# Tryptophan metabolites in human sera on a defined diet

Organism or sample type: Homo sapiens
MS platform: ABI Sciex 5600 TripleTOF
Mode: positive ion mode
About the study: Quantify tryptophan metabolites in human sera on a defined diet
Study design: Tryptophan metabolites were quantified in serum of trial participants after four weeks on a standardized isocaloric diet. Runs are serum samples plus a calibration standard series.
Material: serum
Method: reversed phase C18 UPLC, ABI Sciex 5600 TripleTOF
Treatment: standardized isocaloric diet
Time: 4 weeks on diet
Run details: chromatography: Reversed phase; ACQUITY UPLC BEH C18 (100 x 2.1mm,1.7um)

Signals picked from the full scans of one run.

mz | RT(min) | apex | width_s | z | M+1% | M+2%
355.111 | 0.23 | 2.6e2 | 16 | - | - | -
142.977 | 0.23 | 1.7e2 | 18 | - | - | -
95.981 | 0.23 | 1.4e2 | 18 | - | - | -
99.089 | 0.23 | 1.0e2 | 11 | - | - | -
185.946 | 0.23 | 9.0e1 | 14 | - | - | -
133.041 | 0.23 | 8.1e1 | 32 | - | - | -
132.112 | 0.27 | 4.7e1 | 11 | - | - | -
115.973 | 0.31 | 3.6e2 | 25 | - | - | -
367.339 | 0.31 | 3.4e2 | 18 | - | - | -
279.125 | 0.31 | 3.2e2 | 16 | - | - | -
262.885 | 0.31 | 2.9e2 | 18 | - | - | -
219.919 | 0.31 | 2.9e2 | 11 | - | - | -
464.491 | 0.31 | 2.8e2 | 14 | - | - | -
281.081 | 0.31 | 2.6e2 | 16 | - | - | -
354.363 | 0.31 | 2.5e2 | 14 | - | - | -
84.051 | 0.31 | 2.5e2 | 14 | - | - | -
241.911 | 0.31 | 2.5e2 | 21 | - | - | -
135.007 | 0.31 | 2.4e2 | 11 | - | - | -
169.210 | 0.31 | 2.3e2 | 11 | - | - | -
99.124 | 0.31 | 2.2e2 | 11 | - | - | -
125.976 | 0.31 | 2.1e2 | 9 | - | - | -
114.101 | 0.31 | 2.1e2 | 11 | - | - | -
123.091 | 0.31 | 2.1e2 | 9 | - | - | -
243.992 | 0.31 | 2.0e2 | 18 | - | - | -
181.110 | 0.31 | 1.9e2 | 23 | - | - | -
247.923 | 0.31 | 1.9e2 | 18 | - | - | -
112.085 | 0.31 | 1.8e2 | 21 | - | - | -
383.339 | 0.31 | 1.7e2 | 23 | - | - | -
139.052 | 0.31 | 1.7e2 | 23 | - | - | -
217.881 | 0.31 | 1.7e2 | 16 | - | - | -
87.950 | 0.31 | 1.4e2 | 23 | - | - | -
298.293 | 0.31 | 1.4e2 | 16 | - | - | -
111.975 | 0.31 | 1.3e2 | 16 | - | - | -
97.038 | 0.31 | 1.3e2 | 9 | - | - | -
121.037 | 0.31 | 1.2e2 | 16 | - | - | -
96.052 | 0.31 | 1.2e2 | 28 | - | - | -
113.044 | 0.31 | 1.0e2 | 21 | - | - | -
102.099 | 0.31 | 9.8e1 | 34 | - | - | -
122.106 | 0.31 | 9.0e1 | 34 | - | - | -
181.143 | 0.31 | 8.7e1 | 11 | - | - | -
